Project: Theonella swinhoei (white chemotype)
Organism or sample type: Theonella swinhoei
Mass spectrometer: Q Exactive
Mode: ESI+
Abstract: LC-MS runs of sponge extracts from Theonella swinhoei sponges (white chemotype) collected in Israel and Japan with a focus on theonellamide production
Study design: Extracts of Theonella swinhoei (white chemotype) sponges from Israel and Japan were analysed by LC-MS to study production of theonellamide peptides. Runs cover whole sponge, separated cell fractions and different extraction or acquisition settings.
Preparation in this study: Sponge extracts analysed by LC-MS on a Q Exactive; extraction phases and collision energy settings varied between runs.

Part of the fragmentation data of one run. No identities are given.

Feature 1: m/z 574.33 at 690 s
83.0864 32
86.0972 34
95.0862 37
104.1074 213
105.1110 41
109.1019 47
184.0732 450
185.0769 100
239.2365 257
240.2411 50
257.2482 37
313.2733 999
314.2768 228
331.2852 51
539.2908 49

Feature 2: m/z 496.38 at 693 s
86.0969 49
104.1073 776
105.1107 36
184.0732 999
185.0769 55
478.3286 92

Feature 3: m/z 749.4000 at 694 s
138.9065 233
140.9035 120
239.2379 34
261.0357 49
335.0734 98
577.5176 404
578.5207 164
665.2641 128
678.0253 30
682.4343 41
691.4372 999
691.9391 675
692.4431 402
692.9424 30

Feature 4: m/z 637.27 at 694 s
91.0547 48
95.0858 32
105.0701 30
107.0857 32
119.0858 55
121.1012 45
129.0547 40
131.0853 32
133.1011 39
157.1009 32
171.1164 35
203.1792 129
269.2258 96
287.2369 43
311.2576 164
312.2605 44
361.2731 999
597.2335 47

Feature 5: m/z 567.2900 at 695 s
92.0997 78
104.1076 204
120.9668 216
134.8732 40
184.0730 336
207.9978 999
265.0077 49
276.7734 42
283.0176 151
291.1777 43
325.2701 202
361.2711 67
387.2275 76
405.2403 157
476.8318 46
481.2346 50
549.2810 43
567.2910 599

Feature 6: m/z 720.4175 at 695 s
313.2742 31
409.0229 78
495.3297 39
549.4868 154
563.5032 39
564.5087 134
578.5187 38
691.4379 999
691.9406 757
692.4408 445
692.9377 102
693.4479 34

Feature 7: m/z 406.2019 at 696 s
195.0909 37
212.1179 999
213.1213 120
313.1438 77
406.2022 225

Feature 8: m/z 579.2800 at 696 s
92.0996 81
104.1075 423
230.9948 53
341.0501 78
353.2655 999
354.2690 212
579.2766 46

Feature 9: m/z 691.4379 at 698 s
155.1063 30
223.1680 27
237.2207 35
495.3289 35
549.4877 789
550.4910 493
551.4959 100
593.3837 29
682.4301 68
682.9383 76
691.4382 999

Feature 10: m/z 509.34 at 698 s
104.1073 221
184.0731 999
492.3440 54

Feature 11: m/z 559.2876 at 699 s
95.0861 38
98.9846 36
155.0102 235
184.0732 62
299.2576 999
300.2612 194

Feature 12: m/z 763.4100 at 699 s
107.9669 190
165.9253 222
167.9228 80
575.5004 298
691.4385 999
691.9398 817
692.4408 412
692.9453 95

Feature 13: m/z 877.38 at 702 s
241.1913 300
312.2277 790
408.0908 999
511.2673 211
539.2578 330
557.2711 242
580.1765 602
640.3808 253
665.2624 252
718.2902 550
719.2869 209
720.3073 765
721.3104 407
746.2841 336
764.2951 856
765.3044 332
849.3874 243
877.3787 290

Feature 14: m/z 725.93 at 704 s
365.1328 32
681.2280 53
691.4372 867
691.9395 999
692.0535 50
692.4420 375
692.9445 171

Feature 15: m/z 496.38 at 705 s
86.0969 40
104.1073 786
105.1106 40
184.0732 999
185.0768 52
478.3283 89
479.3321 30

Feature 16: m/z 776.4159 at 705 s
107.9671 298
192.9438 38
691.4377 999
691.9396 767
692.4421 363
692.9433 34
718.4022 31

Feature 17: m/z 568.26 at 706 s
67.0550 31
71.9388 33
80.9485 49
81.0703 39
104.1072 205
110.0215 36
120.9663 219
155.0103 80
184.0731 341
207.9980 999
265.0074 73
325.2724 142
361.2764 52
383.2565 36
387.2285 174
405.2376 69
453.7160 36
481.2310 193

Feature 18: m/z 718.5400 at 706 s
109.1015 30
324.1795 31
377.3500 31
563.5022 813
564.5033 335
575.5037 98
576.5070 621
577.5138 335
578.5184 113
691.4382 999
691.9411 580
692.4404 368
699.4234 34
699.9223 37
707.4004 48

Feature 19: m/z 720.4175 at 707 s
237.0110 45
409.0222 48
495.3305 47
549.4863 281
563.4990 49
564.5060 267
565.5114 92
578.5194 61
666.1879 34
691.4383 999
691.9390 781
692.4379 423
692.9414 145

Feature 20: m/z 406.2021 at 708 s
73.0290 32
119.0606 33
195.0921 36
212.1179 999
213.1210 144
313.1433 92
406.2018 236

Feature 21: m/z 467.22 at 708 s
72.0815 35
104.1073 999
184.0725 124
259.0779 59
271.0783 698
272.0809 95
327.2885 340
467.2221 127

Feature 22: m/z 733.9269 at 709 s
107.9670 358
409.0238 33
691.4380 999
691.9395 847
692.4415 387
692.9422 92

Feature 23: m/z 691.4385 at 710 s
237.2210 54
549.4873 999
550.4909 529
551.4953 139
691.4401 525

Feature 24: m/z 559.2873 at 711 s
95.0859 42
97.1016 31
98.9846 46
104.1073 39
155.0103 255
184.0731 84
299.2575 999
300.2608 184

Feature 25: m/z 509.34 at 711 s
86.0969 31
104.1073 257
184.0731 999
492.3440 63

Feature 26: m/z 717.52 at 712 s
109.1015 44
121.1015 39
265.2522 31
563.5038 599
575.5030 999
576.5065 587
577.5142 264
691.4384 514
691.9390 396
692.4389 199
707.4036 86

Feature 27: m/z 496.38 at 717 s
86.0970 48
104.1073 787
105.1106 37
184.0732 999
185.0765 52
478.3281 88

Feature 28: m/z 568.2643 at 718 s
80.9483 45
104.1072 296
110.0216 41
118.8735 40
120.9661 295
140.0683 97
155.0100 95
184.0729 421
207.9978 999
220.9342 44
265.0073 45
325.2729 190
327.2892 54
361.2729 70
387.2281 77
405.2380 86
463.2211 54
481.2296 375

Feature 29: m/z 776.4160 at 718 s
107.9667 331
192.9448 60
312.2451 47
506.6750 50
589.3102 52
691.4365 999
691.9395 845
692.4406 460

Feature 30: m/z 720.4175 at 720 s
104.1072 52
170.8156 57
182.2266 50
406.7718 67
409.0240 123
549.4875 519
563.5036 118
564.5016 604
565.5109 107
577.5060 68
578.5167 70
599.0234 61
601.2514 58
691.4379 999
691.9410 760
692.4402 330
692.9330 97

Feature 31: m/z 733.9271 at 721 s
107.9671 352
409.0231 87
691.4384 999
691.9402 924
692.4413 451
692.9462 98

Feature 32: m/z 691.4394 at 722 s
237.2210 49
549.4874 999
550.4915 577
551.4949 109
691.4382 292

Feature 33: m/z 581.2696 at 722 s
99.0446 38
100.1044 39
104.1073 451
265.0077 77
283.0191 409
299.2571 396
300.2604 59
354.2691 53
401.2036 171
419.2153 999
420.2196 66
581.2718 287

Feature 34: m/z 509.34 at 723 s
86.0969 31
104.1073 295
184.0731 999
492.3442 71

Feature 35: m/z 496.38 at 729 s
86.0970 41
104.1073 853
105.1106 40
184.0732 999
185.0768 56
478.3277 87

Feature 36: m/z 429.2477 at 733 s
73.0291 39
209.1167 156
237.1117 999
238.1152 138
265.1790 39
293.1741 241
294.1769 55
355.1740 83
411.2370 238
412.2407 47

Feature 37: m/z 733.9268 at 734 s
107.9671 384
237.0101 102
313.2734 32
391.0102 50
409.0245 391
691.4384 999
691.9402 871
692.4406 357
692.9437 51

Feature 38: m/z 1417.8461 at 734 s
104.1072 106
482.5407 32
1359.8884 999
1360.8907 720

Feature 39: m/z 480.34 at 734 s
104.1072 131
168.0782 999
184.0735 33
325.2745 349
326.2774 53
339.2891 35
462.3342 101

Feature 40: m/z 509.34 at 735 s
104.1073 329
184.0731 999
492.3439 74

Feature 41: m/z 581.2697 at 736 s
104.1073 365
283.0186 343
299.2575 203
331.2580 35
354.2686 77
401.2053 66
419.2159 999
420.2201 165
498.1917 37
527.2538 40
566.9543 38
581.2750 180

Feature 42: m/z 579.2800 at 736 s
81.0648 31
81.0701 36
92.1059 68
95.0861 32
104.1072 466
291.9711 32
312.0100 36
353.2653 999
354.2698 247
386.3214 36
579.2836 49

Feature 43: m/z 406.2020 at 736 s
73.0290 32
119.0606 31
195.0912 34
212.1179 999
213.1211 122
313.1444 77
406.2016 240

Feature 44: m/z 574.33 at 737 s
81.0705 42
95.0860 48
97.1017 37
104.1073 264
105.1103 68
109.1011 48
184.0731 636
185.0767 150
186.0780 36
221.2247 30
239.2364 307
240.2397 52
257.2471 40
313.2730 999
314.2766 262
331.2832 44
539.2896 46
555.3655 56

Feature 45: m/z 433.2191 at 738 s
58.0659 28
92.0996 58
133.0858 33
157.0474 43
183.0626 885
187.0527 36
205.0391 27
248.0817 90
249.0306 36
302.0922 152
377.1577 40
393.1649 28
433.2210 999

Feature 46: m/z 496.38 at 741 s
86.0969 41
104.1073 844
105.1105 42
184.0731 999
185.0766 51
478.3277 83
496.3741 72

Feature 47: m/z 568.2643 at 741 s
92.1066 64
104.1075 263
110.0218 57
120.9664 242
155.0101 116
184.0730 517
195.0021 50
207.9977 999
327.2889 117
361.2720 121
383.2552 130
387.2278 55
401.2666 57
463.2219 340
464.2233 50
481.2318 858
482.2358 310
568.2714 63

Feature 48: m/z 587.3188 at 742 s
83.0861 39
95.0860 46
98.9845 82
104.1074 181
155.0104 124
173.0207 50
251.2378 35
261.0362 138
327.2883 999
328.2911 272
335.0741 136

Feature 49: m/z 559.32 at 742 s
95.0861 35
98.9844 84
104.1072 84
109.0291 36
155.0101 219
173.0214 40
184.0729 135
261.0365 79
299.2575 999
300.2610 195
379.2260 40

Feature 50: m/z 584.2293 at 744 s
85.1099 32
99.0909 37
104.1073 605
184.0733 40
262.1865 49
325.2729 290
343.1944 73
345.2733 36
392.8755 44
479.1863 999
480.1908 164
497.1942 377
498.2004 61

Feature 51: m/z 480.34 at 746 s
104.1072 119
168.0782 999
169.0825 45
184.0730 93
325.2729 377
326.2762 111
333.1278 33
339.2876 40
462.3336 95
480.3464 249

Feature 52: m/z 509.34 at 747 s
86.0969 30
104.1073 369
184.0732 999
492.3441 85

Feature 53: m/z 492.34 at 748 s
139.9321 43
157.9252 42
167.8682 40
168.0782 999
184.0735 81
264.8545 42
284.2927 305
302.3055 216
321.2433 56
326.3048 62
335.0773 51
363.1702 78
381.3228 101
392.3271 47
419.2339 89
474.3397 259

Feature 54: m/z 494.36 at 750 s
86.0969 33
104.1073 999
168.0787 92
184.0732 543
325.2725 65
339.2898 35
494.3651 241

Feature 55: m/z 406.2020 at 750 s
73.0290 44
195.0919 46
212.1179 999
213.1207 111
313.1432 62
406.2018 260

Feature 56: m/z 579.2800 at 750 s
104.1072 485
205.0139 34
230.9932 80
249.0045 51
341.0509 63
353.2657 999
354.2688 260
375.6941 42
438.3949 34
478.2650 50
579.2823 58

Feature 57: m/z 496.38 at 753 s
86.0969 48
104.1073 844
105.1106 44
184.0731 999
185.0766 50
478.3281 76
496.3751 78

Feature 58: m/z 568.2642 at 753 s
104.1073 263
110.0219 42
120.9663 215
155.0109 64
176.9917 57
184.0724 309
189.9868 53
195.0030 53
207.9977 827
361.2721 115
383.2569 95
401.2659 53
463.2222 376
464.2249 62
481.2313 999
482.2336 278
524.4575 42
568.2636 127

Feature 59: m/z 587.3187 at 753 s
98.9846 36
104.1074 170
109.0287 32
109.1012 37
155.0099 122
173.0204 101
261.0363 141
325.2732 46
326.2758 40
327.2883 999
328.2913 189
335.0728 45

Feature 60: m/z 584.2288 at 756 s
83.0861 33
104.1071 669
184.0740 64
325.2733 518
461.3437 43
479.1861 999
480.1910 252
497.1935 353
508.2569 42

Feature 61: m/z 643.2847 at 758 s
92.1001 52
104.1075 47
176.9922 125
203.0523 106
265.0075 281
283.0182 999
284.0226 36
357.0532 40
361.2730 127
401.2660 129
463.2214 598
464.2256 141
481.2313 115
643.2858 379

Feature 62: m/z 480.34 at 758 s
80.9483 41
104.1074 34
168.0782 999
184.0729 109
325.2733 276
462.3339 121
463.3371 30
480.3450 206

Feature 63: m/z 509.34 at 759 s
86.0969 31
104.1073 366
184.0731 999
492.3436 93

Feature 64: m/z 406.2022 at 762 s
73.0290 35
195.0916 56
212.1179 999
213.1218 107
313.1430 74
406.2018 248

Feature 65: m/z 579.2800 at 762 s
92.1067 56
95.0866 38
104.1071 417
230.9926 32
249.0037 38
353.2656 999
354.2711 222
534.2806 42

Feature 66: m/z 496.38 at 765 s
86.0969 47
104.1073 932
105.1107 48
184.0732 999
185.0767 48
478.3282 84
496.3741 107

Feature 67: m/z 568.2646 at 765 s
92.1064 56
104.1074 237
110.0216 43
120.9659 232
155.0101 115
176.9917 37
184.0733 421
195.0029 46
207.9978 732
361.2725 121
383.2528 50
401.2664 42
463.2219 336
464.2238 106
481.2321 999
482.2346 259
524.4624 36
568.2648 56

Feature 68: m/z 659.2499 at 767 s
479.1172 34
479.1862 999
480.1915 236
497.1963 334
498.2014 106

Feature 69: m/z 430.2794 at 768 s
85.0289 364
219.0860 250
221.1169 999
222.1204 165
277.1795 208
278.1827 45
395.2422 780
396.2458 224

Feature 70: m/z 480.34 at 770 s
69.0454 41
92.1065 43
104.1073 130
168.0781 999
169.0820 34
184.0728 101
325.2733 359
462.3330 169
463.3380 36
480.3443 240

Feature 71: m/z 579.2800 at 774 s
92.0994 49
104.1074 304
184.0729 52
353.2657 999
354.2690 187
545.3324 31

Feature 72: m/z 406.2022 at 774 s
73.0291 43
212.1180 999
213.1214 149
313.1456 68
406.2020 234

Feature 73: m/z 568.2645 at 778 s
80.9486 39
81.0703 43
104.1071 280
120.9665 216
155.0101 123
176.9917 67
184.0731 501
195.0029 43
207.9981 886
327.2906 41
361.2721 165
383.2575 54
463.2216 363
481.2320 999
482.2330 272
518.7250 38
524.4617 143
568.2639 73

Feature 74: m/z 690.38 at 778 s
237.2211 46
239.2367 32
268.2993 52
338.3048 112
356.3154 329
357.3185 84
374.3259 131
375.3286 34
510.3200 39
549.4874 999
550.4908 387
